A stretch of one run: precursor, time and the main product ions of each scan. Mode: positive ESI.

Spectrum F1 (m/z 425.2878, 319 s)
mz 119.0921 intensity 52 / mz 237.1088 intensity 59 / mz 261.2205 intensity 77 / mz 276.2377 intensity 61 / mz 297.0859 intensity 65 / mz 301.2533 intensity 67 / mz 307.2606 intensity 79 / mz 343.2260 intensity 58 / mz 351.1845 intensity 71 / mz 384.9912 intensity 56 / mz 387.3202 intensity 161 / mz 388.3279 intensity 73 / mz 405.3462 intensity 69 / mz 425.2892 intensity 999

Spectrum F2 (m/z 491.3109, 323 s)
mz 135.1150 intensity 114 / mz 163.1479 intensity 155 / mz 195.1438 intensity 235 / mz 219.1269 intensity 118 / mz 263.1975 intensity 142 / mz 268.1329 intensity 155 / mz 327.3024 intensity 136 / mz 333.2452 intensity 186 / mz 413.2154 intensity 148 / mz 458.3799 intensity 136 / mz 473.3581 intensity 158 / mz 489.2668 intensity 127 / mz 489.3518 intensity 554 / mz 491.3105 intensity 999

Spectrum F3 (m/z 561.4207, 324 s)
mz 152.1232 intensity 187 / mz 194.9965 intensity 217 / mz 282.2753 intensity 237 / mz 283.2008 intensity 383 / mz 299.3125 intensity 232 / mz 301.2164 intensity 187 / mz 303.0828 intensity 242 / mz 310.3204 intensity 353 / mz 401.3030 intensity 252 / mz 472.2394 intensity 212 / mz 527.3052 intensity 212 / mz 558.3798 intensity 353 / mz 559.3914 intensity 999 / mz 559.5151 intensity 525

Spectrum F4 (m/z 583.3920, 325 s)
mz 258.0636 intensity 105 / mz 267.0161 intensity 171 / mz 325.1719 intensity 115 / mz 361.2268 intensity 161 / mz 362.1457 intensity 108 / mz 371.1904 intensity 108 / mz 376.1684 intensity 118 / mz 484.3745 intensity 108 / mz 501.2613 intensity 184 / mz 564.3239 intensity 125 / mz 565.3867 intensity 999 / mz 566.3790 intensity 135 / mz 567.4058 intensity 125 / mz 583.3959 intensity 562

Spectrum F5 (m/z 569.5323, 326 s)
mz 151.1115 intensity 22 / mz 311.3123 intensity 30 / mz 327.3425 intensity 19 / mz 385.3136 intensity 20 / mz 525.3231 intensity 27 / mz 529.2946 intensity 20 / mz 535.3442 intensity 57 / mz 549.0087 intensity 22 / mz 551.5200 intensity 69 / mz 552.5208 intensity 26 / mz 566.3707 intensity 31 / mz 566.5629 intensity 41 / mz 567.3950 intensity 59 / mz 569.5326 intensity 999

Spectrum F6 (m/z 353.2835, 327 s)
mz 81.0694 intensity 123 / mz 99.0628 intensity 103 / mz 99.1094 intensity 112 / mz 113.0770 intensity 109 / mz 132.0838 intensity 118 / mz 145.1023 intensity 141 / mz 217.0330 intensity 112 / mz 295.2785 intensity 426 / mz 313.2005 intensity 112 / mz 313.2950 intensity 373 / mz 331.3053 intensity 999 / mz 332.3043 intensity 126 / mz 349.3109 intensity 147 / mz 350.3316 intensity 147

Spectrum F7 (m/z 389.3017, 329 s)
mz 80.9515 intensity 57 / mz 135.0035 intensity 50 / mz 137.0129 intensity 42 / mz 149.1334 intensity 71 / mz 181.1969 intensity 71 / mz 241.0199 intensity 53 / mz 257.2292 intensity 71 / mz 263.2151 intensity 55 / mz 321.2822 intensity 65 / mz 339.1750 intensity 36 / mz 353.1277 intensity 50 / mz 387.0537 intensity 59 / mz 387.4100 intensity 46 / mz 389.3060 intensity 999

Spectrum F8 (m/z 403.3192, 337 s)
mz 117.9568 intensity 116 / mz 197.0761 intensity 52 / mz 235.1736 intensity 58 / mz 263.2732 intensity 82 / mz 294.2490 intensity 58 / mz 296.1365 intensity 54 / mz 343.2187 intensity 50 / mz 355.6556 intensity 88 / mz 360.3247 intensity 80 / mz 363.2654 intensity 50 / mz 369.0042 intensity 52 / mz 378.2787 intensity 74 / mz 384.3311 intensity 164 / mz 403.3152 intensity 999

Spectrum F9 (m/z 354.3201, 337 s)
mz 95.0178 intensity 192 / mz 115.0560 intensity 99 / mz 117.0727 intensity 145 / mz 118.0764 intensity 102 / mz 131.0889 intensity 163 / mz 170.0490 intensity 107 / mz 197.0733 intensity 107 / mz 197.1201 intensity 110 / mz 291.2675 intensity 102 / mz 295.0770 intensity 102 / mz 313.3011 intensity 142 / mz 331.3018 intensity 999 / mz 332.3027 intensity 264 / mz 354.3192 intensity 366

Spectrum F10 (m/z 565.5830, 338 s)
mz 209.0784 intensity 116 / mz 281.2947 intensity 280 / mz 282.2809 intensity 225 / mz 299.3015 intensity 200 / mz 309.3282 intensity 114 / mz 310.3080 intensity 339 / mz 311.3146 intensity 160 / mz 327.3395 intensity 124 / mz 339.2462 intensity 229 / mz 407.3126 intensity 147 / mz 521.3092 intensity 118 / mz 550.4652 intensity 130 / mz 563.2383 intensity 135 / mz 563.4299 intensity 999

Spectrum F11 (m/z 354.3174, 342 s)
mz 77.0071 intensity 65 / mz 93.0373 intensity 41 / mz 99.0611 intensity 51 / mz 113.0791 intensity 43 / mz 117.0757 intensity 77 / mz 131.0900 intensity 96 / mz 147.0851 intensity 84 / mz 295.2805 intensity 103 / mz 313.2912 intensity 268 / mz 314.2952 intensity 71 / mz 331.3039 intensity 999 / mz 332.3083 intensity 227 / mz 349.3131 intensity 78 / mz 354.3166 intensity 377

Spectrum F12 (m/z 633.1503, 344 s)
mz 167.0516 intensity 38 / mz 215.0448 intensity 30 / mz 225.0615 intensity 55 / mz 331.1015 intensity 48 / mz 356.0764 intensity 45 / mz 357.0707 intensity 56 / mz 358.0691 intensity 57 / mz 371.1023 intensity 57 / mz 372.1095 intensity 38 / mz 373.0973 intensity 75 / mz 618.2865 intensity 30 / mz 630.2499 intensity 35 / mz 631.4452 intensity 48 / mz 633.1512 intensity 999

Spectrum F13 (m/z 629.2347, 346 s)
mz 223.0648 intensity 61 / mz 283.1017 intensity 88 / mz 299.1395 intensity 65 / mz 331.1021 intensity 999 / mz 332.1078 intensity 355 / mz 343.1013 intensity 292 / mz 344.1027 intensity 97 / mz 355.0654 intensity 82 / mz 356.0694 intensity 55 / mz 357.0674 intensity 47 / mz 371.0993 intensity 107 / mz 616.4645 intensity 59 / mz 627.5527 intensity 72 / mz 629.2369 intensity 314

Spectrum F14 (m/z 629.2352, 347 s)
mz 97.0610 intensity 33 / mz 130.0932 intensity 36 / mz 266.9981 intensity 34 / mz 272.7682 intensity 36 / mz 277.1217 intensity 34 / mz 331.1030 intensity 999 / mz 332.1055 intensity 249 / mz 343.1011 intensity 329 / mz 344.1078 intensity 34 / mz 432.0648 intensity 31 / mz 563.4905 intensity 47 / mz 626.3478 intensity 32 / mz 627.2460 intensity 38 / mz 629.2399 intensity 504

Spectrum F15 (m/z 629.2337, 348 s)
mz 249.1162 intensity 30 / mz 283.1034 intensity 58 / mz 299.1315 intensity 33 / mz 331.1026 intensity 999 / mz 332.1108 intensity 185 / mz 343.1028 intensity 274 / mz 344.0975 intensity 36 / mz 357.0663 intensity 30 / mz 371.1018 intensity 54 / mz 393.1971 intensity 50 / mz 593.3539 intensity 39 / mz 598.3959 intensity 29 / mz 627.4451 intensity 57 / mz 629.2413 intensity 544

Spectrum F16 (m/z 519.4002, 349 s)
mz 205.9606 intensity 76 / mz 239.1598 intensity 703 / mz 303.2328 intensity 89 / mz 304.2340 intensity 55 / mz 322.0389 intensity 73 / mz 365.1266 intensity 57 / mz 389.3353 intensity 61 / mz 392.3485 intensity 60 / mz 483.2262 intensity 60 / mz 503.4110 intensity 105 / mz 504.4067 intensity 68 / mz 505.4417 intensity 114 / mz 517.3873 intensity 169 / mz 519.4022 intensity 999

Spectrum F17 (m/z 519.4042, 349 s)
mz 169.1570 intensity 62 / mz 189.1579 intensity 57 / mz 239.1620 intensity 650 / mz 245.1486 intensity 48 / mz 293.1309 intensity 62 / mz 303.2262 intensity 171 / mz 343.2973 intensity 58 / mz 392.3617 intensity 90 / mz 467.3920 intensity 75 / mz 498.4190 intensity 58 / mz 503.4093 intensity 214 / mz 517.2485 intensity 46 / mz 517.3754 intensity 224 / mz 519.4015 intensity 999

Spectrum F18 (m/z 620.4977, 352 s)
mz 285.9495 intensity 74 / mz 331.9533 intensity 92 / mz 337.2331 intensity 147 / mz 339.2485 intensity 242 / mz 373.9656 intensity 92 / mz 393.9720 intensity 71 / mz 413.9777 intensity 83 / mz 477.9988 intensity 107 / mz 539.9565 intensity 65 / mz 540.0089 intensity 317 / mz 558.0137 intensity 162 / mz 617.4756 intensity 999 / mz 618.4730 intensity 485 / mz 620.4962 intensity 487

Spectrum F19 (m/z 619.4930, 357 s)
mz 247.9292 intensity 18 / mz 337.2351 intensity 26 / mz 339.2500 intensity 260 / mz 340.2612 intensity 18 / mz 393.9733 intensity 25 / mz 411.9859 intensity 22 / mz 413.9668 intensity 25 / mz 462.5474 intensity 18 / mz 477.9831 intensity 39 / mz 540.0021 intensity 82 / mz 558.0119 intensity 46 / mz 616.4453 intensity 19 / mz 617.4764 intensity 266 / mz 619.4903 intensity 999

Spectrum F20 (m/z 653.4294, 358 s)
mz 125.1312 intensity 117 / mz 197.0470 intensity 117 / mz 327.1057 intensity 133 / mz 348.8620 intensity 117 / mz 371.1826 intensity 190 / mz 373.1843 intensity 320 / mz 375.1847 intensity 231 / mz 391.2009 intensity 999 / mz 393.1960 intensity 241 / mz 394.1931 intensity 263 / mz 593.3977 intensity 171 / mz 619.4283 intensity 409 / mz 619.7877 intensity 120 / mz 651.3511 intensity 120

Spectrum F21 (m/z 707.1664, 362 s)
mz 117.0921 intensity 47 / mz 135.1015 intensity 48 / mz 299.0614 intensity 46 / mz 355.0680 intensity 64 / mz 357.0724 intensity 79 / mz 361.0392 intensity 50 / mz 371.0985 intensity 47 / mz 372.0827 intensity 48 / mz 373.0965 intensity 41 / mz 374.1010 intensity 51 / mz 385.1039 intensity 40 / mz 429.0825 intensity 41 / mz 705.1951 intensity 39 / mz 707.1687 intensity 999

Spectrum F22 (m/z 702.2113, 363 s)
mz 285.0099 intensity 253 / mz 297.0790 intensity 362 / mz 355.0679 intensity 999 / mz 356.0535 intensity 270 / mz 356.0780 intensity 576 / mz 357.0743 intensity 441 / mz 358.0717 intensity 244 / mz 359.0321 intensity 358 / mz 371.1013 intensity 515 / mz 373.0922 intensity 366 / mz 429.0831 intensity 506 / mz 430.0905 intensity 358 / mz 445.1250 intensity 624 / mz 698.9520 intensity 240

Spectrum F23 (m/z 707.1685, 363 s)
mz 167.0614 intensity 21 / mz 223.0660 intensity 50 / mz 225.0614 intensity 19 / mz 285.0103 intensity 37 / mz 299.0747 intensity 32 / mz 355.0700 intensity 21 / mz 357.0674 intensity 32 / mz 371.0991 intensity 30 / mz 373.1019 intensity 47 / mz 374.1090 intensity 21 / mz 431.0903 intensity 19 / mz 446.1187 intensity 22 / mz 447.1184 intensity 28 / mz 707.1689 intensity 999

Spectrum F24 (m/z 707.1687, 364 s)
mz 223.0643 intensity 46 / mz 224.0582 intensity 20 / mz 287.0021 intensity 17 / mz 300.0649 intensity 22 / mz 355.0680 intensity 15 / mz 356.0676 intensity 21 / mz 357.0670 intensity 19 / mz 373.1021 intensity 62 / mz 374.1011 intensity 17 / mz 431.0828 intensity 21 / mz 705.4587 intensity 22 / mz 705.5220 intensity 15 / mz 705.5735 intensity 16 / mz 707.1706 intensity 999

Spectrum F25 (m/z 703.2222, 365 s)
mz 207.0357 intensity 246 / mz 225.0496 intensity 346 / mz 359.0223 intensity 502 / mz 371.0985 intensity 999 / mz 372.1076 intensity 229 / mz 373.0993 intensity 776 / mz 445.1172 intensity 435 / mz 446.1284 intensity 195 / mz 448.1187 intensity 195 / mz 454.8633 intensity 195 / mz 492.8981 intensity 246 / mz 559.5406 intensity 413 / mz 563.3679 intensity 206 / mz 701.4489 intensity 262

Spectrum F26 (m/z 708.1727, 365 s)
mz 175.1495 intensity 137 / mz 214.1375 intensity 160 / mz 245.8547 intensity 126 / mz 369.8028 intensity 172 / mz 375.0997 intensity 206 / mz 432.9026 intensity 126 / mz 499.0410 intensity 141 / mz 573.2359 intensity 153 / mz 673.3864 intensity 145 / mz 673.5737 intensity 130 / mz 674.5168 intensity 126 / mz 675.4345 intensity 156 / mz 689.5457 intensity 156 / mz 708.1661 intensity 999

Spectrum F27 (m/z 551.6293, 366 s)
mz 80.9515 intensity 135 / mz 242.8539 intensity 101 / mz 282.2784 intensity 145 / mz 282.3087 intensity 120 / mz 299.3099 intensity 91 / mz 305.2582 intensity 132 / mz 307.1108 intensity 86 / mz 321.1657 intensity 110 / mz 381.7195 intensity 91 / mz 501.4222 intensity 93 / mz 501.4663 intensity 113 / mz 535.5417 intensity 108 / mz 549.5001 intensity 88 / mz 551.6310 intensity 999

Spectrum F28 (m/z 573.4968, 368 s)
mz 97.1016 intensity 95 / mz 237.1107 intensity 93 / mz 267.1544 intensity 90 / mz 273.1711 intensity 106 / mz 338.2818 intensity 95 / mz 342.7559 intensity 95 / mz 351.1519 intensity 90 / mz 405.3724 intensity 84 / mz 503.3125 intensity 82 / mz 506.6787 intensity 84 / mz 536.3987 intensity 84 / mz 557.4490 intensity 95 / mz 571.4276 intensity 112 / mz 573.4940 intensity 999

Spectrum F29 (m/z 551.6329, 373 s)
mz 80.9496 intensity 88 / mz 89.0592 intensity 115 / mz 140.9019 intensity 82 / mz 281.2983 intensity 115 / mz 282.2762 intensity 167 / mz 311.2476 intensity 88 / mz 319.2679 intensity 110 / mz 378.8174 intensity 132 / mz 379.0635 intensity 85 / mz 382.7732 intensity 85 / mz 440.0757 intensity 82 / mz 499.4693 intensity 85 / mz 533.2082 intensity 104 / mz 551.6349 intensity 999

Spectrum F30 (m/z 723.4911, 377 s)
mz 342.7802 intensity 45 / mz 401.7352 intensity 47 / mz 441.0863 intensity 51 / mz 444.9687 intensity 47 / mz 492.0567 intensity 55 / mz 532.2366 intensity 47 / mz 607.3914 intensity 90 / mz 608.3960 intensity 105 / mz 663.4489 intensity 150 / mz 664.4515 intensity 153 / mz 685.4354 intensity 999 / mz 686.4445 intensity 476 / mz 687.4304 intensity 73 / mz 721.5878 intensity 57

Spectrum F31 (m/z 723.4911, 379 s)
mz 495.2721 intensity 34 / mz 551.3338 intensity 55 / mz 552.3301 intensity 40 / mz 607.3896 intensity 55 / mz 608.3956 intensity 59 / mz 663.4059 intensity 23 / mz 663.4586 intensity 132 / mz 664.4545 intensity 54 / mz 665.4506 intensity 24 / mz 685.4370 intensity 999 / mz 686.4391 intensity 398 / mz 687.4387 intensity 93

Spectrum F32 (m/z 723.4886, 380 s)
mz 495.2703 intensity 32 / mz 551.3300 intensity 48 / mz 607.3940 intensity 64 / mz 608.3945 intensity 31 / mz 663.4592 intensity 115 / mz 664.4590 intensity 61 / mz 685.4370 intensity 999 / mz 686.4389 intensity 274 / mz 687.4454 intensity 55

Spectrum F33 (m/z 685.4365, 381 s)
mz 683.3925 intensity 7 / mz 685.4373 intensity 999

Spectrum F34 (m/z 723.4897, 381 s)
mz 495.2652 intensity 27 / mz 551.3300 intensity 40 / mz 607.3834 intensity 70 / mz 608.3933 intensity 36 / mz 663.4562 intensity 141 / mz 664.4600 intensity 58 / mz 685.4354 intensity 999 / mz 686.4380 intensity 316 / mz 687.4488 intensity 34

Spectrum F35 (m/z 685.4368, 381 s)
mz 685.4365 intensity 999

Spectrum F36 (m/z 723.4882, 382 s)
mz 439.2015 intensity 24 / mz 495.2710 intensity 56 / mz 551.3257 intensity 51 / mz 607.4066 intensity 41 / mz 663.4537 intensity 128 / mz 664.4592 intensity 82 / mz 685.4347 intensity 999 / mz 686.4424 intensity 327 / mz 687.4479 intensity 44 / mz 703.4477 intensity 20

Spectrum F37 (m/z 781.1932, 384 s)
mz 115.0904 intensity 117 / mz 124.0870 intensity 165 / mz 299.0672 intensity 160 / mz 343.0189 intensity 124 / mz 355.0665 intensity 238 / mz 357.0912 intensity 122 / mz 371.0995 intensity 186 / mz 372.1001 intensity 105 / mz 373.0921 intensity 119 / mz 429.0901 intensity 222 / mz 446.1250 intensity 100 / mz 447.1178 intensity 105 / mz 533.6707 intensity 110 / mz 781.1934 intensity 999

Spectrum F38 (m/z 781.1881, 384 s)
mz 124.0849 intensity 54 / mz 223.0645 intensity 42 / mz 297.0829 intensity 80 / mz 299.0633 intensity 50 / mz 355.0609 intensity 53 / mz 356.0637 intensity 130 / mz 357.0681 intensity 55 / mz 359.0343 intensity 74 / mz 371.0962 intensity 118 / mz 372.1148 intensity 97 / mz 373.0961 intensity 86 / mz 430.0755 intensity 42 / mz 431.0839 intensity 56 / mz 781.1882 intensity 999

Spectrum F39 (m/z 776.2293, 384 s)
mz 223.0643 intensity 350 / mz 266.9980 intensity 199 / mz 281.0503 intensity 173 / mz 297.0888 intensity 298 / mz 299.0620 intensity 261 / mz 355.0690 intensity 999 / mz 356.0677 intensity 230 / mz 357.0727 intensity 291 / mz 359.0118 intensity 241 / mz 371.1007 intensity 697 / mz 373.0974 intensity 274 / mz 429.0862 intensity 377 / mz 445.1189 intensity 559 / mz 446.1247 intensity 291

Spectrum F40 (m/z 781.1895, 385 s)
mz 299.0662 intensity 41 / mz 355.0707 intensity 79 / mz 356.0653 intensity 56 / mz 357.0659 intensity 55 / mz 371.1045 intensity 110 / mz 372.1029 intensity 58 / mz 373.0951 intensity 93 / mz 374.1072 intensity 51 / mz 429.0942 intensity 43 / mz 431.0860 intensity 46 / mz 445.1251 intensity 41 / mz 446.1296 intensity 46 / mz 505.1060 intensity 43 / mz 781.1853 intensity 999

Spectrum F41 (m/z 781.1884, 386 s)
mz 223.0630 intensity 40 / mz 281.0503 intensity 45 / mz 299.0633 intensity 55 / mz 300.0545 intensity 45 / mz 355.0730 intensity 96 / mz 356.0719 intensity 83 / mz 357.0660 intensity 91 / mz 371.0970 intensity 83 / mz 372.0940 intensity 97 / mz 373.0938 intensity 95 / mz 430.0848 intensity 46 / mz 445.1211 intensity 50 / mz 446.1167 intensity 44 / mz 781.1899 intensity 999

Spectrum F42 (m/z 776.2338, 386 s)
mz 223.0595 intensity 329 / mz 281.0502 intensity 570 / mz 285.0121 intensity 283 / mz 297.0840 intensity 338 / mz 299.0625 intensity 538 / mz 355.0681 intensity 999 / mz 356.0645 intensity 209 / mz 357.0680 intensity 198 / mz 359.0256 intensity 240 / mz 371.0986 intensity 561 / mz 372.0962 intensity 252 / mz 373.0970 intensity 366 / mz 389.1096 intensity 226 / mz 445.1173 intensity 412

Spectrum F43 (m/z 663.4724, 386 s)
mz 327.0675 intensity 163 / mz 383.1320 intensity 252 / mz 384.1435 intensity 138 / mz 439.2046 intensity 410 / mz 440.2060 intensity 165 / mz 495.2647 intensity 836 / mz 496.2729 intensity 334 / mz 551.3259 intensity 999 / mz 552.3315 intensity 366 / mz 553.3296 intensity 91 / mz 607.2992 intensity 111 / mz 607.3912 intensity 912 / mz 608.3998 intensity 163 / mz 609.3745 intensity 92

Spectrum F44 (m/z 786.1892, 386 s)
mz 124.0877 intensity 322 / mz 125.0810 intensity 158 / mz 162.9071 intensity 93 / mz 291.8285 intensity 87 / mz 421.0460 intensity 82 / mz 569.3852 intensity 115 / mz 607.3813 intensity 120 / mz 608.3838 intensity 118 / mz 625.2165 intensity 89 / mz 663.4625 intensity 80 / mz 782.1964 intensity 375 / mz 783.1894 intensity 999 / mz 784.1829 intensity 646 / mz 786.1822 intensity 129

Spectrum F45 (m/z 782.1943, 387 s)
mz 124.0845 intensity 80 / mz 223.0622 intensity 79 / mz 357.0710 intensity 133 / mz 372.0986 intensity 58 / mz 373.1003 intensity 95 / mz 374.1035 intensity 64 / mz 375.0902 intensity 80 / mz 400.2176 intensity 55 / mz 433.0866 intensity 58 / mz 504.1229 intensity 59 / mz 607.3794 intensity 71 / mz 663.4490 intensity 93 / mz 779.0880 intensity 55 / mz 782.1941 intensity 999

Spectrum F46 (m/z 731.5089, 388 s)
mz 140.0716 intensity 125 / mz 161.1313 intensity 88 / mz 216.9204 intensity 115 / mz 290.9238 intensity 78 / mz 436.2265 intensity 110 / mz 560.3296 intensity 86 / mz 561.4410 intensity 83 / mz 611.4781 intensity 108 / mz 685.4396 intensity 98 / mz 686.4436 intensity 384 / mz 687.4478 intensity 999 / mz 687.9749 intensity 83 / mz 688.4372 intensity 147 / mz 728.8073 intensity 81

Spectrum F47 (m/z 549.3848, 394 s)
mz 147.0819 intensity 323 / mz 190.8999 intensity 529 / mz 238.8768 intensity 313 / mz 263.0673 intensity 392 / mz 267.8544 intensity 372 / mz 268.9555 intensity 382 / mz 298.3490 intensity 617 / mz 308.1297 intensity 343 / mz 389.2731 intensity 323 / mz 479.0206 intensity 362 / mz 510.7974 intensity 304 / mz 547.2856 intensity 323 / mz 547.3735 intensity 666 / mz 549.3921 intensity 999

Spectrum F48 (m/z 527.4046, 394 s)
mz 177.1283 intensity 119 / mz 190.9003 intensity 241 / mz 204.1755 intensity 144 / mz 216.9225 intensity 109 / mz 293.1790 intensity 114 / mz 300.8767 intensity 104 / mz 312.7514 intensity 89 / mz 357.1441 intensity 92 / mz 360.0274 intensity 127 / mz 465.2050 intensity 89 / mz 507.4116 intensity 176 / mz 524.5975 intensity 107 / mz 525.4338 intensity 311 / mz 527.4045 intensity 999

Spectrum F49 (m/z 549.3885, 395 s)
mz 80.9456 intensity 524 / mz 179.1082 intensity 475 / mz 222.2248 intensity 623 / mz 246.9915 intensity 426 / mz 249.1396 intensity 475 / mz 267.1948 intensity 639 / mz 270.9594 intensity 540 / mz 311.1217 intensity 688 / mz 414.2414 intensity 459 / mz 424.7367 intensity 688 / mz 480.7568 intensity 459 / mz 547.4270 intensity 704 / mz 547.4575 intensity 623 / mz 549.3809 intensity 999

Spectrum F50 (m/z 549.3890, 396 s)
mz 90.9761 intensity 264 / mz 135.0030 intensity 347 / mz 198.8586 intensity 215 / mz 226.8742 intensity 298 / mz 263.1134 intensity 270 / mz 275.2016 intensity 264 / mz 299.3003 intensity 250 / mz 308.1738 intensity 305 / mz 376.2538 intensity 375 / mz 377.2426 intensity 236 / mz 382.9590 intensity 278 / mz 432.9609 intensity 236 / mz 547.4482 intensity 326 / mz 549.3910 intensity 999

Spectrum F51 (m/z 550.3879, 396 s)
mz 80.9488 intensity 816 / mz 117.9596 intensity 633 / mz 296.3317 intensity 666 / mz 299.9616 intensity 616 / mz 324.1496 intensity 783 / mz 418.2668 intensity 666 / mz 481.2253 intensity 533 / mz 494.3014 intensity 600 / mz 509.2287 intensity 849 / mz 537.3953 intensity 549 / mz 547.4402 intensity 999 / mz 548.3829 intensity 583 / mz 548.4418 intensity 699 / mz 550.3904 intensity 600

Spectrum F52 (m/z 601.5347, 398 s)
mz 158.0052 intensity 103 / mz 180.9969 intensity 114 / mz 216.0240 intensity 114 / mz 286.0890 intensity 103 / mz 317.1038 intensity 96 / mz 430.6577 intensity 145 / mz 437.1837 intensity 96 / mz 485.2528 intensity 100 / mz 516.8618 intensity 100 / mz 544.8340 intensity 100 / mz 599.2550 intensity 114 / mz 599.4557 intensity 310 / mz 599.4960 intensity 96 / mz 601.5305 intensity 999

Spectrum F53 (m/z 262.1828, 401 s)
mz 124.0851 intensity 522 / mz 128.9550 intensity 590 / mz 134.1022 intensity 999 / mz 156.9518 intensity 659 / mz 165.0925 intensity 885 / mz 187.0995 intensity 659 / mz 205.0465 intensity 545 / mz 206.8963 intensity 477 / mz 245.1883 intensity 454

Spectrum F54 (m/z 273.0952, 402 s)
mz 80.9453 intensity 351 / mz 149.1374 intensity 329 / mz 157.9773 intensity 187 / mz 170.9782 intensity 428 / mz 176.9847 intensity 252 / mz 233.9671 intensity 263 / mz 254.2594 intensity 736 / mz 271.3329 intensity 351 / mz 273.0932 intensity 999

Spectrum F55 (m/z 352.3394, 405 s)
mz 75.0296 intensity 366 / mz 91.0572 intensity 212 / mz 99.0615 intensity 215 / mz 137.1016 intensity 186 / mz 139.1460 intensity 206 / mz 232.2117 intensity 125 / mz 251.1688 intensity 125 / mz 315.1945 intensity 122 / mz 329.3224 intensity 999 / mz 330.3236 intensity 414 / mz 331.3269 intensity 167 / mz 347.3298 intensity 161 / mz 350.3506 intensity 138 / mz 352.3395 intensity 405

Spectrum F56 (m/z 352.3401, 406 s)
mz 75.0250 intensity 77 / mz 80.9508 intensity 79 / mz 87.0621 intensity 63 / mz 99.0627 intensity 98 / mz 119.0879 intensity 63 / mz 123.0808 intensity 63 / mz 127.0915 intensity 80 / mz 165.1285 intensity 67 / mz 223.0939 intensity 59 / mz 329.3273 intensity 999 / mz 330.3251 intensity 271 / mz 331.3257 intensity 60 / mz 349.3526 intensity 90 / mz 352.3411 intensity 512

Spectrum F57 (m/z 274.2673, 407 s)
mz 231.1417 intensity 666 / mz 250.9101 intensity 547 / mz 255.2536 intensity 999 / mz 257.2800 intensity 856

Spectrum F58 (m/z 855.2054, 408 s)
mz 225.0563 intensity 77 / mz 299.0673 intensity 96 / mz 341.0112 intensity 86 / mz 355.0655 intensity 290 / mz 356.0596 intensity 108 / mz 357.0750 intensity 83 / mz 371.1020 intensity 228 / mz 372.0976 intensity 134 / mz 373.1064 intensity 132 / mz 432.0905 intensity 82 / mz 447.1121 intensity 116 / mz 852.2579 intensity 124 / mz 853.2589 intensity 146 / mz 855.2121 intensity 999

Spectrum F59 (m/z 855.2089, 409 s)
mz 223.0657 intensity 65 / mz 283.0486 intensity 66 / mz 299.0647 intensity 86 / mz 300.0782 intensity 73 / mz 355.0709 intensity 165 / mz 356.0713 intensity 81 / mz 357.0701 intensity 94 / mz 371.1014 intensity 166 / mz 372.1017 intensity 138 / mz 373.0981 intensity 106 / mz 431.0881 intensity 77 / mz 446.1236 intensity 82 / mz 448.1261 intensity 98 / mz 855.2061 intensity 999

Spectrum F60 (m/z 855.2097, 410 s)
mz 207.0292 intensity 71 / mz 297.0869 intensity 117 / mz 301.0568 intensity 86 / mz 355.0674 intensity 257 / mz 356.0654 intensity 111 / mz 357.0732 intensity 115 / mz 371.1022 intensity 268 / mz 372.1010 intensity 107 / mz 373.0952 intensity 286 / mz 375.1054 intensity 78 / mz 430.0931 intensity 78 / mz 446.1170 intensity 139 / mz 447.1241 intensity 96 / mz 855.2101 intensity 999

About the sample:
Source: Homo sapiens
Acquired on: maXis
Preparation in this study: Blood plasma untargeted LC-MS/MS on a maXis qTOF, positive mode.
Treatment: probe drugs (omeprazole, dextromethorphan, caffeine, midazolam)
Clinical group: before antibiotics
Method: LC-MS/MS positive mode maXis
Time: 240 min after dosing
Material: blood plasma
Study: INN - Drug Metabolism Blood
MassIVE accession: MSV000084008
